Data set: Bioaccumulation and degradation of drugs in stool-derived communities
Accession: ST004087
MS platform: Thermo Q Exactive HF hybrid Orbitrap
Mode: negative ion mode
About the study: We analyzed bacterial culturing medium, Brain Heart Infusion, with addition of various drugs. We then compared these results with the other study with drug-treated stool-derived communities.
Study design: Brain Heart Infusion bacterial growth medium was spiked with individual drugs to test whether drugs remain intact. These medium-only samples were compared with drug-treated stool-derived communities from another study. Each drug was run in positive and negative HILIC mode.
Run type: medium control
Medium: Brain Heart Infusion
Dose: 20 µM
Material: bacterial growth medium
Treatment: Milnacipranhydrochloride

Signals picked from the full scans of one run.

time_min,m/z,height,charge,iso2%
0.89,223.109,1.9e5,-,-
0.89,169.014,1.8e5,-,-
0.89,227.117,1.4e5,-,-
0.89,386.193,1.3e5,-,-
0.90,275.104,1.2e6,-,-
0.90,482.263,8.3e5,1,-
0.90,505.230,8.2e5,1,-
0.90,483.212,7.7e5,1,-
0.90,288.092,4.1e5,-,-
0.90,142.050,3.9e5,-,-
0.90,169.098,2.5e5,-,-
0.90,537.166,2.2e5,-,-
0.90,596.331,2.0e5,-,-
0.91,181.098,3.7e5,-,-
0.91,79.956,3.0e5,-,-
0.91,386.114,3.0e5,-,-
0.91,517.231,2.7e5,-,-
0.91,386.157,2.7e5,-,-
0.91,248.078,2.6e5,-,-
0.91,477.246,2.2e5,-,-
0.91,331.115,1.5e6,1,-
0.91,309.109,1.2e6,-,-
0.91,186.040,1.2e6,-,-
0.91,202.072,9.3e5,-,-
0.91,263.104,6.6e5,-,-
0.91,287.125,6.5e5,-,-
0.91,60.279,5.9e5,-,-
0.91,277.096,5.4e5,-,-
0.91,242.117,5.1e5,-,-
0.91,206.942,4.8e5,-,-
0.91,152.986,4.4e5,-,-
0.91,362.136,4.1e5,-,-
0.91,271.096,4.0e5,-,-
0.91,247.099,3.7e5,-,-
0.91,390.180,3.5e5,-,-
0.91,171.946,3.5e5,-,-
0.91,223.020,3.4e5,-,-
0.91,122.975,2.7e5,-,-
0.91,207.008,2.5e5,-,-
0.91,264.037,2.5e5,-,-
0.91,273.092,2.3e5,-,-
0.91,172.007,2.3e5,-,-
0.91,306.110,2.2e5,-,-
0.91,181.995,1.9e5,-,-
0.91,273.055,1.7e5,-,-
0.91,289.012,1.5e5,-,-
0.91,779.294,1.5e5,-,-
0.91,271.040,1.4e5,-,-
0.92,198.077,1.3e6,1,-
0.92,208.992,1.2e6,-,-
0.92,190.076,5.6e5,-,-
0.92,316.151,4.7e5,-,-
0.92,385.070,4.4e5,-,-
0.92,114.055,3.7e5,-,-
0.92,269.115,3.5e5,-,-
0.92,229.952,2.9e5,-,-
0.92,209.000,2.3e5,-,-
0.92,359.110,1.8e5,-,-
0.93,331.151,1.5e6,-,-
0.93,172.061,1.1e6,-,-
0.93,99.008,1.1e6,-,-
0.93,245.984,5.5e5,-,-
0.93,157.011,5.2e5,-,-
0.93,350.136,4.6e5,-,-
0.93,140.035,4.3e5,-,-
0.93,363.141,3.8e5,-,-
0.93,114.024,3.8e5,-,-
0.93,161.026,3.2e5,-,-
0.93,278.981,3.2e5,-,-
0.93,133.050,2.1e5,-,-
0.93,181.017,2.0e5,-,-
0.93,227.104,1.8e5,-,-
0.94,61.987,1.3e6,-,-
0.94,181.050,1.2e6,-,-
0.94,353.135,1.1e6,1,-
0.94,115.020,1.1e6,-,-
0.94,330.167,9.4e5,-,-
0.94,201.038,8.6e5,-,-
0.94,94.994,6.1e5,-,-
0.94,156.030,5.2e5,-,-
0.94,79.956,4.2e5,-,-
0.94,135.026,4.2e5,-,-
0.94,201.088,1.7e5,-,-
0.94,230.067,1.6e5,-,-
0.94,179.056,1.1e6,-,-
0.94,232.975,9.5e5,-,-
0.94,87.008,9.3e5,-,-
0.94,186.045,9.2e5,-,-
0.94,460.230,7.8e5,-,-
0.94,89.260,7.4e5,-,-
0.94,88.788,7.1e5,-,-
0.94,366.177,6.3e5,-,-
0.94,159.029,5.5e5,-,-
0.94,332.096,5.0e5,-,-
0.94,308.135,3.9e5,-,-
0.94,231.967,3.1e5,-,-
0.94,258.008,3.0e5,-,-
0.94,198.023,2.5e5,-,-
0.94,269.034,2.5e5,-,-
0.94,279.018,1.9e5,-,-
0.95,316.121,8.7e5,-,-
0.95,263.125,6.0e5,-,-
0.95,290.034,5.5e5,-,-
0.95,165.022,4.6e5,-,-
0.95,99.925,4.3e5,-,-
0.95,71.013,3.8e5,-,-
0.96,173.045,1.2e6,-,-
0.96,229.033,7.5e5,-,-
0.96,160.061,5.8e5,-,-
0.96,80.964,5.5e5,-,-
0.96,302.065,4.3e5,-,-
0.96,415.220,3.7e5,-,-
0.96,241.974,2.9e5,-,-
0.96,381.129,2.9e5,-,-
0.96,299.016,2.6e5,-,-
0.96,226.108,2.4e5,-,-
0.96,260.970,1.1e6,-,-
0.96,254.080,9.5e5,-,-
0.96,281.099,8.9e5,-,-
0.96,318.137,3.2e5,-,-
0.96,299.080,2.4e5,-,-
0.97,176.997,6.9e5,-,-
0.97,120.026,4.1e5,-,-
0.97,259.001,3.6e5,-,-
0.97,226.995,2.8e5,-,-
0.97,408.168,2.7e5,-,-
0.97,194.988,2.7e5,-,-
0.98,98.024,1.0e6,-,-
0.98,409.246,9.8e5,1,-
0.98,392.204,6.9e5,-,-
0.98,257.947,6.1e5,-,-
0.98,298.177,3.0e5,-,-
0.98,354.204,1.5e6,-,-
0.98,220.065,6.5e5,-,-
0.98,472.230,6.1e5,-,-
0.98,273.002,5.6e5,-,-
0.98,211.008,4.1e5,-,-
0.98,260.023,3.6e5,-,-
0.98,265.093,3.4e5,-,-
0.98,209.004,3.3e5,-,-
0.98,148.043,3.2e5,-,-
0.98,321.167,2.1e5,-,-
0.99,117.375,1.1e6,-,-
0.99,116.664,1.0e6,-,-
1.00,446.214,2.5e5,-,-
1.00,100.003,2.5e5,-,-
1.00,347.194,8.2e5,-,-
1.00,231.012,6.2e5,-,-
1.00,345.094,4.5e5,-,-
1.00,182.118,4.0e5,-,-
1.00,313.102,3.9e5,-,-
1.00,337.029,2.3e5,-,-
1.01,92.995,3.3e5,-,-
1.01,223.020,2.5e5,-,-
1.02,216.944,1.2e6,-,-
1.02,235.046,5.6e5,-,-
1.02,341.088,3.4e5,-,-
1.02,161.081,2.1e5,-,-
1.02,117.998,5.2e5,-,-
1.02,236.088,4.6e5,-,-
1.02,128.071,3.9e5,-,-
1.02,271.963,3.6e5,-,-
1.02,174.096,3.5e5,-,-
1.02,449.205,3.3e5,-,-
1.02,287.958,3.1e5,-,-
1.02,287.086,2.9e5,-,-
1.02,355.208,2.4e5,-,-
1.03,128.931,5.8e5,-,-
1.03,274.120,4.0e5,-,-
1.03,255.026,3.1e5,-,-
1.03,73.040,2.4e5,-,-
1.03,130.059,2.1e5,-,-
1.04,269.034,3.2e5,-,-
1.05,227.067,3.0e5,-,-
1.05,263.044,2.7e5,-,-
1.05,179.997,2.5e5,-,-
1.05,343.151,1.1e6,1,-
1.05,152.035,7.1e5,-,-
1.05,399.189,7.0e5,1,-
1.05,501.199,5.7e5,1,-
1.05,273.073,4.1e5,-,-
1.05,226.995,2.6e5,-,-
1.05,433.176,2.3e5,-,-
1.05,194.988,2.1e5,-,-
1.05,185.006,2.0e5,-,-
1.05,466.231,1.9e5,-,-
1.05,239.015,1.7e5,-,-
1.06,425.241,1.1e6,1,-
1.06,226.072,1.0e6,1,-
1.06,397.033,2.9e5,-,-
1.06,233.066,1.9e5,-,-
1.06,242.123,1.4e5,-,-
1.06,315.028,1.3e5,-,-
1.07,227.093,5.6e5,-,-
1.07,153.066,3.0e5,-,-
1.07,215.103,5.1e5,-,-
1.07,226.085,4.9e5,-,-
1.07,187.941,2.6e5,-,-
1.07,566.284,2.2e5,-,-
1.07,453.163,2.1e5,-,-
